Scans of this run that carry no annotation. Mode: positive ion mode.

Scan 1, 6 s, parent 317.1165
317.1169 (100), 256.9613 (80), 300.2375 (10), 59.0655 (9), 98.9787 (8), 276.0492 (7), 257.2405 (7), 274.9715 (6), 282.2152 (5), 196.9225 (4), 258.2512 (4), 196.9468 (3), 170.8795 (3), 257.1568 (3)

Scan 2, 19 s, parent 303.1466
220.9647 (100), 59.0616 (88), 268.1875 (64), 242.9474 (55), 138.9639 (48), 286.2083 (40), 88.1114 (38), 285.1556 (36), 285.1831 (31), 180.9699 (29), 181.0087 (27), 286.1244 (27), 268.1534 (22), 89.1118 (18)

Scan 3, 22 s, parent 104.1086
104.1049 (100), 60.0821 (57), 58.0667 (40), 59.0741 (4)

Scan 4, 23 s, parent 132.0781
132.0770 (100), 90.0564 (45), 86.0978 (11), 87.0569 (2), 114.0686 (2), 58.0670 (1)

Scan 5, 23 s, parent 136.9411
136.9407 (100), 119.0356 (13), 110.0351 (10), 94.0409 (4), 82.0413 (3), 55.0339 (3), 120.0203 (3), 92.0278 (2), 65.0153 (1), 67.0299 (1), 94.0625 (1), 83.0243 (1), 92.0226 (1)

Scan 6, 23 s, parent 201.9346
201.9335 (100), 130.1041 (3), 143.0066 (2), 142.9906 (1), 184.0983 (1), 86.0997 (1), 185.0772 (1), 184.1318 (1)

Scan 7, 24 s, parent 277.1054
277.1049 (100), 112.8962 (38), 136.9404 (2)

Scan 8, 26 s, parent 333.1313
333.1319 (100), 136.9403 (97), 234.9172 (74)

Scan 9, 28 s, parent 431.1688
234.9170 (100), 332.8966 (97), 136.9400 (87), 251.0300 (27), 329.1528 (12), 401.1808 (7), 314.1797 (7), 343.1653 (6), 301.0908 (6), 370.8597 (5), 371.0975 (5), 318.1188 (5), 333.0562 (5), 241.0822 (5)

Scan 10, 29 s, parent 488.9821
488.9826 (100), 379.0167 (19), 171.0683 (16), 269.0442 (5), 292.8734 (3), 429.0897 (2), 112.8954 (2), 251.0357 (2), 308.8465 (1), 390.8344 (1), 487.4119 (1), 234.9181 (1), 390.9924 (1), 172.9779 (1)

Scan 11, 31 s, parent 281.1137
151.0289 (100), 150.0258 (76), 281.1170 (69), 149.0236 (48), 207.0911 (26), 206.0892 (9), 123.0329 (7), 263.1607 (5), 121.0286 (5), 135.0828 (4), 84.0813 (4), 239.1541 (4), 222.9939 (3), 107.0823 (3)

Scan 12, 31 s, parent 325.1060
325.1085 (100), 279.1242 (36), 233.0843 (34), 235.1298 (26), 209.1192 (23), 237.1061 (19), 307.1556 (19), 195.1003 (15), 242.0422 (12), 160.9055 (11), 163.0759 (11), 135.0839 (11), 191.0715 (10), 121.0666 (8)

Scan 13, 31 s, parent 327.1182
327.1196 (100), 243.1063 (24), 215.0234 (24), 98.9833 (20), 229.1397 (17), 152.0639 (16), 244.0934 (12), 250.9959 (12), 174.9921 (11), 267.1702 (9), 242.1053 (8), 251.0102 (8), 251.0373 (8), 59.0663 (7)

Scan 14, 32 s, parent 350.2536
350.2568 (100), 59.0628 (21), 290.0039 (3), 292.2001 (3), 318.1807 (2), 268.1527 (2), 333.1761 (2), 292.2146 (1), 209.1358 (1), 287.9285 (1), 267.0767 (1), 267.1690 (1), 333.2096 (1), 315.1786 (1)

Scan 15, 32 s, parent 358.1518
358.1512 (100), 341.0935 (48), 256.9648 (16), 341.2256 (9), 342.1981 (7), 341.1975 (6), 305.1780 (5), 323.2175 (4), 297.9863 (3), 181.0568 (2), 343.2014 (2), 165.0682 (2), 341.1467 (2), 323.1827 (2)

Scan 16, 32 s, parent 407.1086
390.1879 (100), 407.1082 (70), 390.2574 (19), 106.0748 (14), 270.1315 (12), 105.0692 (11), 269.1280 (8), 390.2841 (8), 121.0661 (7), 283.1133 (7), 347.0826 (6), 372.2617 (4), 144.9384 (4), 318.9843 (4)

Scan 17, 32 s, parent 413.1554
88.1133 (100), 315.0845 (24), 264.9923 (6), 326.1644 (5), 353.0425 (4), 378.2032 (3)

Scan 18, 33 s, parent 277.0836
157.0492 (100), 203.0906 (31), 115.0388 (24), 217.0421 (11), 139.0055 (9), 129.0168 (7), 221.1172 (7), 231.0778 (7), 179.1149 (6), 157.0125 (6), 68.9989 (5), 260.1076 (5), 112.8954 (5), 123.0829 (4)

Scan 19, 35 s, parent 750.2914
364.1187 (100), 425.1361 (26), 750.2917 (22)

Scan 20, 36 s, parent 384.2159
384.2154 (100), 59.0630 (21), 302.1426 (5), 367.2768 (2), 367.2487 (1), 88.1161 (1), 367.3073 (1), 349.1696 (1), 288.9305 (1), 135.1200 (1), 367.2397 (1), 107.0502 (1), 349.2343 (1)

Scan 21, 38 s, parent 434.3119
434.3130 (100), 59.0635 (17), 417.2159 (17), 119.0861 (4), 120.0892 (2), 376.2590 (2), 135.0804 (1), 136.0832 (1), 283.1442 (1), 416.2116 (1), 121.0919 (1)

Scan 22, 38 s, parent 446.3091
59.0637 (100), 446.3079 (64), 429.1890 (46), 71.0626 (16), 60.0663 (14), 105.0715 (13), 387.1847 (13), 194.1142 (8), 415.2157 (7), 119.0848 (5), 195.1181 (5), 60.0826 (5), 189.0733 (4), 121.0618 (4)

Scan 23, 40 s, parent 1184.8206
434.3117 (100), 809.5659 (40), 1184.8214 (27)

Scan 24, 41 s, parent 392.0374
376.2607 (100), 149.0228 (52), 375.2428 (37), 150.0303 (14), 279.1671 (12), 308.1992 (12), 168.0461 (10), 374.2399 (10), 167.0422 (8), 307.1783 (7), 121.0246 (7), 375.2247 (6), 357.1836 (6), 207.1608 (5)

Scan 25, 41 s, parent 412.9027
88.1136 (100), 396.2211 (75), 394.8835 (21), 378.2397 (21), 395.2440 (11), 338.1812 (10), 115.0794 (6)

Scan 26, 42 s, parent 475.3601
475.3604 (100), 376.2620 (58), 59.0630 (21), 416.2152 (13), 415.2059 (6), 100.1120 (5), 119.0888 (4), 302.1888 (3), 60.0642 (3), 120.0876 (3), 60.0836 (2)

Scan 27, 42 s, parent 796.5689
421.3156 (100), 376.2602 (30), 796.5643 (13)

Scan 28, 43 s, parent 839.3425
464.3664 (100), 463.3634 (82), 453.1639 (55), 425.1331 (16), 839.3416 (13), 88.1138 (4)

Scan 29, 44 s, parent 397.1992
397.1983 (100), 380.2730 (44), 119.0846 (24), 337.1090 (14), 379.2771 (10), 59.0626 (5), 380.2156 (5), 379.2887 (5), 315.1274 (5), 267.1721 (4), 212.1673 (2), 88.1186 (2), 336.8882 (2), 294.9046 (1)

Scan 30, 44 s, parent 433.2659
416.2161 (100), 119.0860 (36), 120.0891 (21), 135.0804 (16), 136.0838 (9), 282.1426 (8), 281.1381 (5)

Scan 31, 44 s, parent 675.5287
675.5304 (100), 487.9078 (44), 300.2785 (34), 599.5461 (25), 376.2591 (20), 460.4114 (15), 437.1906 (12), 425.1369 (4), 486.4159 (4), 437.2208 (4), 140.1446 (3), 599.5856 (2), 487.9420 (2)

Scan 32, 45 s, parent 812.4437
398.2440 (100), 812.4424 (24), 627.5293 (10), 437.2128 (3)

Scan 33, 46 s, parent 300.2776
300.2785 (100), 140.1429 (18), 58.0679 (18), 235.1673 (7), 209.1504 (7), 263.7343 (6), 265.2163 (3), 275.1989 (2), 261.1823 (2), 283.2282 (2), 283.1761 (2), 259.1699 (1), 123.1189 (1), 189.1637 (1)

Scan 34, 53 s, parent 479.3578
479.3614 (100), 88.1137 (16), 460.4251 (2), 374.2516 (2), 338.1624 (2), 314.2046 (2), 418.9561 (1), 392.2675 (1), 341.1786 (1), 201.1195 (1)

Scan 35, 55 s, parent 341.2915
341.2942 (100), 219.1021 (28), 149.0593 (19), 301.1382 (11), 229.0428 (7), 121.0284 (7), 152.0629 (5), 285.2338 (5), 323.2163 (5), 247.0510 (4), 212.1512 (4), 214.9608 (3), 59.0637 (3), 240.1317 (3)

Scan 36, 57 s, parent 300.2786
300.2775 (100), 58.0680 (16), 140.1434 (16), 235.1642 (6), 263.7333 (6), 209.1507 (6), 283.1777 (4), 265.2163 (3), 283.2268 (3), 275.1985 (3), 261.1830 (2), 283.2622 (2), 188.0058 (1), 265.1337 (1)

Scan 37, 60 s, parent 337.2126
337.2126 (100), 59.0634 (94), 279.0928 (6), 279.1122 (5), 187.0799 (5)

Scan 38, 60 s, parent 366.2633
88.1134 (100), 366.2641 (31), 279.0925 (5)

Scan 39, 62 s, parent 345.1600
328.0793 (100), 163.0766 (40), 165.0820 (39), 164.0802 (33), 328.1588 (26), 328.0948 (25), 327.2418 (21), 285.1668 (17), 59.0620 (16), 328.2089 (16), 271.1107 (14), 328.1474 (12), 295.2250 (10), 284.9468 (10)

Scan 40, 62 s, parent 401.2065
401.2072 (100), 59.0628 (61), 88.1124 (10), 341.0939 (7), 89.1183 (5), 383.3283 (3), 383.2917 (2)

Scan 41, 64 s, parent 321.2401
321.2437 (100), 220.1023 (5), 279.1623 (4), 261.1691 (4), 121.0294 (3), 260.9580 (3), 261.0197 (3), 109.1062 (3), 59.0639 (2), 261.0414 (2), 202.9658 (2), 80.9462 (2), 69.0701 (2), 242.9681 (1)

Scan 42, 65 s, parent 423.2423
423.2451 (100), 388.3115 (58), 365.1892 (25), 405.2768 (20), 381.1840 (19), 308.1030 (17), 361.1814 (12), 378.2576 (6), 59.0632 (5), 85.0319 (5)

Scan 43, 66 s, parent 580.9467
580.9554 (100), 59.0633 (53), 301.1402 (29), 302.1415 (15), 398.8256 (15), 563.5827 (13), 474.8716 (12), 461.1831 (12), 303.1525 (10), 521.1145 (9), 521.0774 (4), 302.1624 (3)

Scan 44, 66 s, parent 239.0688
163.0758 (100), 127.0482 (45), 155.0483 (30), 105.0321 (27), 170.0785 (26), 197.0869 (26), 123.0906 (26), 59.0570 (20), 211.1487 (17), 152.0802 (14), 121.0987 (13), 119.0879 (13), 109.1037 (12), 157.0150 (11)

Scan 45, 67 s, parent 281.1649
151.0282 (100), 150.0261 (72), 149.0238 (51), 281.1678 (31), 207.0934 (20), 206.0894 (7), 121.0290 (5), 123.0339 (4), 205.0894 (4), 122.0333 (3)

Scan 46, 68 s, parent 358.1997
285.2425 (100), 341.0963 (58), 256.9627 (38), 284.2406 (29), 358.1950 (11), 341.3025 (8), 309.2098 (8), 183.1195 (6), 323.1963 (5), 309.2434 (4), 313.1533 (4), 149.0205 (4), 228.0910 (4), 239.1754 (4)

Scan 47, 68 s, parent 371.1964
59.0629 (100), 371.2003 (83), 275.2806 (21), 336.2961 (20), 268.2682 (19), 289.1449 (16), 266.9908 (11), 353.2909 (7), 268.9709 (6), 234.1887 (4), 183.1039 (4), 149.0632 (3), 121.1033 (3)

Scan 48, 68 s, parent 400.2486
88.1129 (100), 400.2526 (99), 341.2632 (13), 85.0371 (8), 365.3084 (7), 382.3008 (7), 339.9816 (7), 318.1120 (6), 383.3044 (6), 339.9061 (5), 300.1691 (5), 299.1893 (5), 333.2397 (4), 299.1581 (4)

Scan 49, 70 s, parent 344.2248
327.0808 (100), 327.0117 (14), 344.2260 (11), 327.2010 (10), 295.2273 (8), 215.0267 (8), 98.9850 (6), 303.1532 (5), 174.9950 (4), 327.2541 (4), 152.0608 (4), 153.0679 (4), 309.2368 (4), 281.2560 (3)

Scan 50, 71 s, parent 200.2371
98.9762 (100), 200.2365 (73), 140.0025 (22), 159.0328 (11), 158.9948 (9), 54.9885 (6), 71.9537 (5)

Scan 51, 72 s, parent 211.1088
98.9848 (100), 153.0615 (39), 127.0595 (31), 157.0979 (29), 109.0452 (24), 169.1018 (20), 151.0738 (19), 88.1085 (15), 149.0569 (10), 95.0505 (8), 95.0904 (8)

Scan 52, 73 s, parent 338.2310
59.0621 (100), 60.0846 (15), 280.1037 (15), 60.0648 (14), 254.1968 (14), 297.2393 (13), 279.1544 (12), 303.2285 (9), 212.1341 (6), 88.1135 (6), 321.2120 (6), 321.2575 (6), 320.2641 (6), 101.0576 (5)

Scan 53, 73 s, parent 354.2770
88.1132 (100), 354.2754 (80), 337.2755 (26), 59.0617 (13), 319.2603 (9), 247.9127 (4), 294.1762 (3), 281.2418 (3)

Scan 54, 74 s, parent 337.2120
59.0633 (100), 337.2138 (69), 296.2368 (10), 279.0953 (5), 266.1880 (4)

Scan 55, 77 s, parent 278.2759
149.0231 (100), 205.0867 (27), 158.0116 (27), 218.0643 (12), 98.9750 (10), 243.1824 (7), 261.2496 (7), 243.1261 (5), 278.2718 (4), 121.0279 (4), 261.1880 (3)

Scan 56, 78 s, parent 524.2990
339.2875 (100), 524.2926 (93), 481.2409 (11), 506.2858 (8), 419.2578 (5), 352.2851 (4), 155.0096 (4), 361.2729 (3)

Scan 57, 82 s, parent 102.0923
60.0472 (100), 102.0920 (58), 60.0832 (28)

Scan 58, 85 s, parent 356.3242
339.2096 (100), 356.3218 (95), 283.1463 (90), 339.2883 (70), 321.2780 (53), 59.0639 (32), 303.2680 (18), 227.0888 (15), 227.0775 (12), 151.1481 (11), 339.3337 (11), 227.1238 (10), 315.1469 (10), 149.1306 (10)

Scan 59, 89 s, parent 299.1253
187.0012 (100), 299.1284 (89), 130.9395 (76), 281.2593 (41), 243.0653 (32), 253.2009 (31), 151.0350 (17), 59.0626 (15), 240.0131 (14), 96.9502 (13), 57.0741 (13), 281.2727 (9), 156.1034 (9), 257.9629 (8)

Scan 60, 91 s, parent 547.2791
547.2802 (100), 530.3774 (31), 184.0737 (10), 59.0636 (10), 529.3531 (8), 404.2393 (7), 292.2358 (4), 336.2591 (4), 248.2133 (3), 133.0851 (3), 291.2343 (3), 89.0612 (2), 427.1627 (2), 119.0858 (2)

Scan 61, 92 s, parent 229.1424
211.1371 (100), 95.0890 (89), 187.1055 (78), 170.0741 (60), 128.0652 (52), 211.1720 (50), 187.1438 (47), 170.0879 (45), 141.0879 (41), 127.0924 (39), 85.0384 (32), 187.1537 (31), 127.9459 (26), 95.9567 (11)

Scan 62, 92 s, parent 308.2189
308.2199 (100), 240.2320 (32), 273.2245 (24), 135.0811 (13), 177.1268 (11), 163.1117 (10), 291.2648 (9), 267.1659 (8), 203.1427 (6), 189.1207 (5), 149.0974 (5), 291.2395 (5), 273.1278 (5), 273.1496 (4)

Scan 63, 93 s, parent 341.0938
341.0943 (100), 219.1384 (58), 163.1126 (16), 240.1659 (11), 173.0974 (11), 254.2564 (7), 147.0724 (7), 165.0641 (7), 152.0606 (6), 191.1071 (6), 228.0931 (5), 158.0741 (5), 201.1207 (5), 190.0957 (4)

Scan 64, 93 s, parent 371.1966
371.1978 (100), 59.0621 (40), 268.9739 (9), 241.1797 (8), 310.7910 (6), 281.0524 (6), 227.1318 (5), 282.2458 (5), 314.2787 (5), 129.0515 (4), 129.0691 (4), 354.3341 (3), 336.2855 (3), 266.9952 (3)

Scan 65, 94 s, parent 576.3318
496.4280 (100), 479.3968 (73), 88.1141 (17), 518.3301 (16), 149.0230 (11), 150.0274 (8), 133.0859 (7), 279.1679 (5), 413.2909 (4), 281.1707 (3)

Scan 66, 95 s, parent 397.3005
397.3026 (100), 380.2992 (35), 379.2870 (35), 271.1484 (34), 59.0616 (14), 296.1903 (13), 119.0271 (11), 71.0622 (6), 59.0688 (4), 151.1130 (3)

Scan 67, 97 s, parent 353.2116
353.2071 (100), 149.0605 (24), 147.0777 (19), 175.1097 (15), 121.0262 (15), 267.1389 (13), 59.0630 (11), 135.0860 (11), 255.1378 (11), 203.1311 (11), 227.1096 (10), 283.1436 (9), 231.1340 (7), 292.8779 (7)

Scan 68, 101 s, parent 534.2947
534.2916 (100), 475.2216 (16), 104.1081 (3), 256.2996 (1), 490.1367 (1), 490.1992 (1)

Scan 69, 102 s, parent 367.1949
367.1952 (100), 88.1127 (41), 89.1164 (15), 322.3096 (3)

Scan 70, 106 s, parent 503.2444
503.2448 (100), 460.2526 (82), 340.2891 (49), 406.3656 (46), 423.3860 (19), 164.0084 (16), 459.2431 (13), 119.0875 (11), 486.3659 (11), 105.0717 (10), 120.9675 (8), 383.1915 (7), 422.3913 (7), 339.2802 (6)

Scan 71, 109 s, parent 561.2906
501.1867 (100), 502.2417 (30), 343.1908 (9), 440.1837 (8), 459.1931 (7), 459.1637 (7), 59.0636 (7), 104.1061 (5), 544.3854 (5), 501.0905 (5), 283.1237 (4), 544.3971 (4), 177.1102 (3)

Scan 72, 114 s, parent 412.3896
412.3926 (100), 59.0618 (37), 100.1110 (5), 395.2521 (4), 371.1597 (3), 325.2795 (3), 88.1155 (3), 125.1024 (2), 394.3006 (2), 354.2596 (2), 233.1915 (2)

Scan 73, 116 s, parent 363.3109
251.0468 (100), 303.2184 (30), 310.2439 (11), 304.2245 (7), 345.2896 (7), 318.2826 (6), 215.0301 (6), 328.2720 (5), 247.1290 (4), 59.0634 (4), 280.1280 (4), 328.1889 (4), 153.0720 (4), 242.9493 (4)

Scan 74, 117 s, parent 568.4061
510.3554 (100), 568.4097 (19), 184.0726 (16), 492.3412 (3)

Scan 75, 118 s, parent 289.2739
254.2277 (100), 271.1714 (62), 272.2661 (52), 219.1461 (37), 59.0633 (29), 146.9218 (23), 272.1100 (21), 57.0745 (19), 71.0897 (16), 141.0380 (7), 95.0811 (6), 95.0893 (6)

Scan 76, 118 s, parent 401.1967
401.1990 (100), 319.1874 (16), 284.2671 (14), 59.0619 (9), 88.1126 (6), 383.3239 (5), 383.3418 (3), 366.2511 (3), 103.0848 (2), 89.1178 (2), 365.3239 (2), 85.0299 (1)

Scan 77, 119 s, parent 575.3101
575.3159 (100), 280.1600 (37), 279.1606 (32), 149.0237 (22), 297.2406 (16), 517.2673 (14), 205.0875 (9), 206.0910 (9), 59.0638 (8), 150.0270 (7), 493.3579 (5), 515.3133 (4), 532.3264 (3), 517.3812 (3)

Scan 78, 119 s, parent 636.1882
636.1934 (100), 510.3574 (63), 526.2332 (8), 316.2771 (5), 184.0746 (5), 619.2906 (4), 533.2260 (3), 492.3374 (3)

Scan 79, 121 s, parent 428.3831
428.3773 (100), 309.2765 (20), 59.0636 (13), 411.1760 (11), 102.1288 (6), 393.2283 (4), 393.2627 (4), 88.1162 (3), 219.1730 (3), 214.2508 (3), 375.3622 (3), 331.3127 (3), 393.3487 (2), 271.1443 (2)

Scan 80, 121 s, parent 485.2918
485.2951 (100), 133.1023 (43), 337.1988 (7), 149.0947 (6), 135.0787 (6), 71.0625 (4), 59.0629 (3), 91.0515 (2), 88.1179 (2)

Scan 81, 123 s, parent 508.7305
367.2837 (100), 368.2862 (5)

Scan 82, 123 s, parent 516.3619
516.3615 (100), 457.2956 (35), 413.2617 (5), 268.3006 (4), 327.2869 (3), 104.1076 (3), 514.7074 (2), 161.0160 (2)

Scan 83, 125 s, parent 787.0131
532.3369 (100), 787.0103 (44), 473.2645 (38), 104.1097 (6)

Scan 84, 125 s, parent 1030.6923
1030.7041 (100), 554.6678 (12), 104.1106 (7), 555.5724 (6), 555.1267 (6), 532.3103 (6), 510.3585 (6)

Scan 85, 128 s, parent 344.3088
344.3084 (100), 327.0782 (33), 268.3002 (12), 327.0110 (4), 327.2027 (3), 58.0677 (3), 303.1475 (2), 215.0243 (2), 251.0030 (2), 98.9846 (2), 152.0617 (1), 174.9914 (1), 251.0450 (1), 327.3159 (1)

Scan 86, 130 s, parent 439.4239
422.3559 (100), 439.4254 (79), 88.1129 (69), 240.1504 (57), 239.1501 (55), 59.0628 (31), 267.2888 (27), 133.0860 (24), 421.2891 (23), 89.0609 (17), 285.2985 (16), 422.2665 (16), 379.1292 (13), 421.3749 (11)

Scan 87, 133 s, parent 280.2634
150.0269 (100), 149.0237 (100), 206.0898 (19), 205.0864 (6), 121.0289 (5), 122.0322 (4)

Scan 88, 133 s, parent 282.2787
282.2784 (100), 151.0263 (25), 152.0333 (19), 180.9780 (11), 150.0260 (10), 208.0903 (4), 265.1536 (4), 264.2777 (4), 149.0195 (4), 247.1102 (2), 240.1553 (2), 88.1136 (2), 254.1914 (2), 241.0266 (2)

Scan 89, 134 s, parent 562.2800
502.2594 (100), 441.2071 (99), 562.2805 (34), 501.1632 (13), 284.2964 (6), 503.2598 (6), 161.9588 (4), 284.3275 (4), 459.2162 (3)

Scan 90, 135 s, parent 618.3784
618.3765 (100), 88.1135 (12), 560.2924 (10), 455.3361 (7), 558.4458 (7), 558.3765 (4), 582.1902 (3), 536.2226 (2), 411.0475 (2), 279.1558 (2), 499.1583 (2), 340.3636 (2), 558.2160 (2), 557.1161 (2)

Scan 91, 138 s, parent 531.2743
531.2687 (100), 119.0847 (35), 253.1090 (18), 307.1098 (13), 514.2350 (7), 470.9283 (7), 457.2519 (7), 235.1529 (6), 301.1345 (6), 351.1678 (6), 471.2239 (5), 454.1891 (4), 133.0648 (4), 253.0562 (3)

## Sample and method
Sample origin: Mus musculus
Study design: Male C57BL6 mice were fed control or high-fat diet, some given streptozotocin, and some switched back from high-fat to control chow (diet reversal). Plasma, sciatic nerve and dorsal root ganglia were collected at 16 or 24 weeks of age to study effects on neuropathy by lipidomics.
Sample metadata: material: dorsal root ganglia; strain: C57BL/6; treatment: high-fat diet plus streptozotocin; time: 24 weeks of age
Data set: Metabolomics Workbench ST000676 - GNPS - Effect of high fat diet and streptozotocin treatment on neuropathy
